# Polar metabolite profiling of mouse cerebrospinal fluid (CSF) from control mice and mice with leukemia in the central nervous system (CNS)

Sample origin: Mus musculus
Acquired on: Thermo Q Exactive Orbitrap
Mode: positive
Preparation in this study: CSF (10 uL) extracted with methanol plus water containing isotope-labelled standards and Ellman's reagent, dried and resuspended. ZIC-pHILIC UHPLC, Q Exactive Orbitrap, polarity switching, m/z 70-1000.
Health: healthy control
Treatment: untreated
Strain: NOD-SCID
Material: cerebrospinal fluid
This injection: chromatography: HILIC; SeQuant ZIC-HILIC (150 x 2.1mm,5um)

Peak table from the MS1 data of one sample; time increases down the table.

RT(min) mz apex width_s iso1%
11.94 273.107 2.4e5 11 -
11.94 328.123 2.3e5 16 -
11.94 264.107 1.9e5 11 -
11.94 107.060 1.8e5 69 -
11.94 286.139 1.6e5 14 -
11.94 112.058 1.4e5 13 -
11.97 231.097 2.6e6 6 -
11.97 249.107 2.1e6 6 -
11.97 173.092 1.4e6 8 -
11.97 219.097 7.6e5 6 -
11.97 277.102 7.3e5 18 -
11.97 189.087 6.9e5 8 -
11.97 263.123 6.4e5 8 -
11.97 247.092 6.2e5 10 -
11.97 233.112 4.7e5 11 -
11.97 252.107 4.6e5 13 -
11.97 104.107 3.9e5 8 -
11.97 261.107 3.8e5 11 -
11.97 217.081 3.7e5 14 -
11.97 287.123 3.3e5 14 -
11.97 259.092 2.8e5 18 -
11.97 187.107 2.8e5 8 -
11.97 257.112 2.6e5 139 -
11.97 229.081 2.6e5 13 -
11.97 241.081 2.6e5 11 -
11.97 282.117 2.5e5 13 -
11.97 157.097 2.5e5 6 -
11.97 131.053 2.3e5 16 -
11.97 269.112 2.3e5 11 -
11.97 212.103 2.1e5 40 -
11.97 131.034 1.5e5 53 -
11.99 619.165 9.6e5 13 18
11.99 289.102 6.0e5 13 -
11.99 255.097 4.2e5 48 -
11.99 254.106 2.0e5 30 -
11.99 170.092 2.0e5 45 -
11.99 148.087 1.9e5 126 -
11.99 202.118 1.7e5 56 -
11.99 109.076 1.7e5 37 -
11.99 169.061 1.6e5 74 -
